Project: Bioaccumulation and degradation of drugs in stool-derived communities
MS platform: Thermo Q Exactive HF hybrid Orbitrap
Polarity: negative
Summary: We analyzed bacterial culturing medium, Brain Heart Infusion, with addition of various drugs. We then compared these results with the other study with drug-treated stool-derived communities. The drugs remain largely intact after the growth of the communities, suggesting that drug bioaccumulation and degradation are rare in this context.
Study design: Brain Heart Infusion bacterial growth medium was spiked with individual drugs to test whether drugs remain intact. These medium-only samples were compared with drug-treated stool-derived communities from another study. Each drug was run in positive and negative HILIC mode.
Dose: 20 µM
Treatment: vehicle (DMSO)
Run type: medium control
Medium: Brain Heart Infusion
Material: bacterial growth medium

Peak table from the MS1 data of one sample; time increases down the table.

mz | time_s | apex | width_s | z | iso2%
215.067 | 178 | 9.4e5 | 2 | - | -
171.041 | 178 | 8.5e5 | 2 | - | -
287.173 | 178 | 7.2e5 | 2 | - | -
388.147 | 178 | 7.1e5 | 2 | - | -
290.100 | 178 | 7.0e5 | 3 | - | -
115.920 | 178 | 6.6e5 | 6 | - | -
325.162 | 178 | 5.3e5 | 2 | - | -
361.137 | 178 | 5.2e5 | 3 | - | -
406.220 | 178 | 5.1e5 | 2 | 1 | -
358.210 | 178 | 4.8e5 | 2 | - | -
505.179 | 178 | 4.4e5 | 3 | 1 | -
153.148 | 178 | 4.2e5 | 2 | - | -
516.280 | 178 | 3.3e5 | 2 | - | -
372.225 | 178 | 3.1e5 | 3 | - | -
388.220 | 178 | 3.1e5 | 2 | - | -
331.126 | 178 | 3.0e5 | 3 | - | -
460.242 | 178 | 2.9e5 | 3 | - | -
382.174 | 178 | 2.9e5 | 2 | - | -
165.040 | 178 | 2.7e5 | 3 | - | -
305.018 | 178 | 2.6e5 | 2 | - | -
367.136 | 178 | 2.5e5 | 3 | - | -
340.163 | 178 | 2.4e5 | 3 | - | -
357.104 | 178 | 2.3e5 | 3 | - | -
248.089 | 178 | 2.3e5 | 2 | - | -
420.236 | 178 | 2.2e5 | 2 | - | -
276.084 | 178 | 2.1e5 | 4 | - | -
349.137 | 178 | 2.0e5 | 1 | - | -
408.200 | 178 | 1.9e5 | 2 | - | -
474.257 | 178 | 1.9e5 | 3 | - | -
432.174 | 178 | 1.8e5 | 3 | - | -
432.247 | 178 | 1.5e5 | 2 | - | -
370.210 | 178 | 1.5e5 | 2 | - | -
459.258 | 178 | 1.5e5 | 2 | - | -
296.137 | 178 | 1.5e5 | 2 | - | -
611.044 | 178 | 1.4e5 | 1 | - | -
425.179 | 178 | 1.4e5 | 2 | - | -
116.928 | 179 | 1.0e6 | 4 | - | -
68.995 | 179 | 7.1e5 | 11 | - | -
337.125 | 179 | 5.3e5 | 3 | 1 | -
320.110 | 179 | 5.3e5 | 3 | - | -
460.224 | 179 | 5.2e5 | 2 | 1 | -
189.051 | 179 | 4.7e5 | 3 | - | -
492.294 | 179 | 4.4e5 | 2 | - | -
359.194 | 179 | 3.9e5 | 3 | - | -
245.089 | 179 | 3.1e5 | 2 | - | -
485.200 | 179 | 2.8e5 | 2 | - | -
365.120 | 179 | 2.7e5 | 3 | - | -
318.094 | 179 | 2.6e5 | 2 | - | -
395.131 | 179 | 2.6e5 | 2 | - | -
326.147 | 179 | 2.6e5 | 2 | - | -
317.183 | 179 | 2.3e5 | 3 | - | -
479.200 | 179 | 1.9e5 | 2 | - | -
444.174 | 179 | 1.8e5 | 3 | - | -
390.116 | 179 | 1.8e5 | 2 | - | -
403.147 | 179 | 1.6e5 | 2 | - | -
501.268 | 179 | 1.3e5 | 3 | - | -
491.163 | 179 | 1.0e6 | 3 | 1 | -
348.105 | 179 | 7.9e5 | 3 | - | -
497.102 | 179 | 4.3e5 | 2 | - | -
317.110 | 179 | 2.6e5 | 5 | - | -
314.112 | 179 | 1.9e5 | 2 | - | -
279.066 | 179 | 1.5e5 | 3 | - | -
314.055 | 179 | 1.5e5 | 2 | - | -
306.094 | 179 | 1.4e5 | 2 | - | -
445.242 | 179 | 1.4e5 | 2 | - | -
378.152 | 179 | 1.4e5 | 2 | - | -
587.127 | 179 | 1.4e5 | 2 | - | -
814.795 | 179 | 1.2e5 | 4 | - | -
282.121 | 179 | 1.1e6 | 3 | 1 | -
294.083 | 179 | 1.1e6 | 3 | 1 | -
519.159 | 179 | 4.1e5 | 2 | - | -
462.185 | 179 | 3.3e5 | 3 | - | -
532.238 | 179 | 3.0e5 | 3 | 1 | -
316.115 | 179 | 2.8e5 | 4 | - | -
242.078 | 179 | 2.5e5 | 3 | - | -
312.131 | 179 | 1.9e5 | 3 | - | -
417.103 | 179 | 1.6e5 | 2 | - | -
418.158 | 179 | 1.4e5 | 4 | - | -
245.126 | 180 | 8.3e5 | 3 | 1 | -
274.152 | 180 | 5.9e5 | 2 | - | -
229.046 | 180 | 3.7e5 | 3 | - | -
681.178 | 180 | 1.9e5 | 2 | - | -
540.172 | 180 | 1.8e5 | 2 | - | -
373.184 | 180 | 1.2e5 | 2 | - | -
201.051 | 180 | 5.8e5 | 3 | - | -
345.178 | 180 | 4.7e5 | 3 | - | -
317.147 | 180 | 4.6e5 | 2 | 1 | -
404.143 | 180 | 3.3e5 | 3 | - | -
217.119 | 180 | 3.2e5 | 6 | - | -
224.067 | 180 | 3.1e5 | 3 | - | -
521.739 | 180 | 2.6e5 | 3 | 2 | -
660.809 | 180 | 2.3e5 | 3 | 2 | -
490.180 | 180 | 1.8e5 | 3 | - | -
520.750 | 180 | 1.6e5 | 3 | - | -
336.042 | 180 | 1.6e5 | 2 | - | -
704.239 | 180 | 1.5e5 | 2 | - | -
191.003 | 180 | 1.2e5 | 3 | - | -
230.126 | 181 | 7.3e5 | 2 | - | -
302.147 | 181 | 6.9e5 | 2 | 1 | 10
268.105 | 181 | 3.8e5 | 2 | - | -
374.132 | 181 | 3.3e5 | 4 | 1 | -
304.526 | 181 | 3.0e5 | 2 | - | -
191.029 | 181 | 3.0e5 | 6 | - | -
386.278 | 181 | 1.9e5 | 4 | - | -
361.045 | 181 | 1.9e5 | 2 | - | -
610.060 | 181 | 1.6e5 | 2 | - | -
538.706 | 181 | 1.6e5 | 2 | - | -
414.284 | 181 | 1.5e5 | 4 | - | -
487.211 | 181 | 1.4e5 | 3 | 2 | -
335.157 | 181 | 7.2e5 | 3 | 1 | -
269.089 | 181 | 6.2e5 | 3 | 1 | -
324.529 | 181 | 5.2e5 | 2 | - | -
144.923 | 181 | 3.3e5 | 9 | - | -
303.167 | 181 | 2.7e5 | 3 | - | -
652.344 | 181 | 2.5e5 | 2 | 1 | -
161.093 | 181 | 2.2e5 | 3 | - | -
359.169 | 181 | 1.8e5 | 3 | - | -
513.124 | 181 | 1.8e5 | 2 | - | -
228.063 | 181 | 1.7e5 | 2 | - | -
477.148 | 181 | 1.6e5 | 3 | - | -
473.092 | 181 | 1.3e5 | 3 | - | -
301.163 | 182 | 6.2e5 | 2 | 1 | -
260.137 | 182 | 5.5e5 | 2 | - | -
273.157 | 182 | 4.8e5 | 3 | 1 | -
203.103 | 182 | 3.7e5 | 3 | - | -
620.217 | 182 | 1.7e5 | 2 | - | -
616.295 | 182 | 1.6e5 | 3 | - | -
650.066 | 182 | 1.5e5 | 2 | - | -
549.217 | 182 | 1.4e6 | 2 | 1 | 6
288.131 | 182 | 4.4e5 | 2 | - | -
395.241 | 182 | 4.1e5 | 3 | 1 | -
589.280 | 182 | 2.6e5 | 3 | 2 | -
569.684 | 182 | 1.4e5 | 6 | 2 | -
333.178 | 182 | 1.3e5 | 2 | - | -
403.183 | 182 | 1.3e5 | 2 | - | -
259.141 | 182 | 8.2e5 | 3 | 1 | -
402.200 | 182 | 8.2e5 | 2 | 1 | -
333.059 | 182 | 7.2e5 | 2 | 1 | -
89.024 | 182 | 4.7e5 | 3 | - | -
184.001 | 182 | 2.4e5 | 3 | - | -
191.011 | 182 | 2.2e5 | 4 | - | -
287.148 | 182 | 2.1e5 | 3 | - | -
405.127 | 182 | 1.5e5 | 5 | - | -
354.061 | 182 | 1.3e5 | 2 | - | -
116.928 | 183 | 7.8e5 | 8 | - | -
621.201 | 183 | 5.9e5 | 2 | 1 | -
515.320 | 183 | 3.8e5 | 2 | 1 | -
361.173 | 183 | 3.7e5 | 2 | - | -
389.168 | 183 | 2.3e5 | 2 | - | -
360.189 | 183 | 1.7e5 | 2 | - | -
191.033 | 183 | 1.2e5 | 15 | - | -
307.151 | 183 | 1.3e6 | 4 | 1 | -
549.181 | 183 | 5.1e5 | 2 | 1 | -
564.180 | 183 | 2.3e5 | 2 | - | -
606.075 | 183 | 1.7e5 | 2 | - | -
347.157 | 184 | 5.7e5 | 2 | - | -
578.689 | 184 | 4.0e5 | 3 | 2 | -
324.037 | 184 | 3.6e5 | 2 | - | -
388.184 | 184 | 2.6e5 | 3 | - | -
375.152 | 184 | 2.1e5 | 2 | - | -
338.067 | 184 | 1.7e5 | 2 | - | -
113.936 | 184 | 7.4e5 | 2 | - | -
344.040 | 184 | 2.5e5 | 3 | 2 | -
195.859 | 184 | 1.8e5 | 2 | - | -
291.794 | 184 | 1.8e5 | 1 | - | -
79.956 | 184 | 1.8e5 | 2 | - | -
158.978 | 185 | 1.1e6 | 3 | 1 | 13
210.904 | 185 | 1.1e6 | 1 | - | -
196.923 | 185 | 1.0e6 | 2 | - | -
89.024 | 185 | 6.2e5 | 4 | - | -
190.972 | 185 | 6.0e5 | 4 | 1 | -
191.070 | 185 | 5.7e5 | 4 | - | -
288.987 | 185 | 4.7e5 | 2 | - | -
97.959 | 185 | 4.2e5 | 2 | - | -
196.885 | 185 | 2.8e5 | 2 | - | -
216.909 | 185 | 2.0e5 | 2 | - | -
196.931 | 185 | 1.5e5 | 2 | - | -
111.008 | 185 | 1.3e6 | 3 | - | -
282.157 | 185 | 6.0e5 | 4 | 1 | -
356.990 | 185 | 3.1e5 | 2 | - | -
191.029 | 185 | 2.6e5 | 10 | - | -
174.937 | 185 | 1.6e5 | 2 | - | -
191.035 | 185 | 1.2e5 | 2 | - | -
116.071 | 186 | 1.1e6 | 8 | - | -
259.023 | 186 | 6.8e5 | 3 | - | -
421.076 | 186 | 4.7e5 | 2 | - | -
458.030 | 186 | 1.2e5 | 2 | 2 | -
350.103 | 186 | 5.2e5 | 2 | 1 | -
273.193 | 186 | 4.4e5 | 3 | 1 | -
301.200 | 186 | 3.4e5 | 3 | - | -
618.673 | 186 | 2.8e5 | 3 | 2 | -
489.055 | 186 | 1.4e5 | 2 | 1 | -
457.539 | 187 | 1.9e5 | 3 | - | -
118.050 | 187 | 4.4e5 | 1 | - | -
530.295 | 187 | 1.6e5 | 3 | 1 | -
477.541 | 188 | 2.5e5 | 2 | 2 | -
477.050 | 188 | 2.6e5 | 3 | 1 | -
118.050 | 189 | 4.9e5 | 5 | - | -
61.987 | 189 | 2.7e5 | 2 | - | -
497.053 | 189 | 2.0e5 | 2 | 1 | -
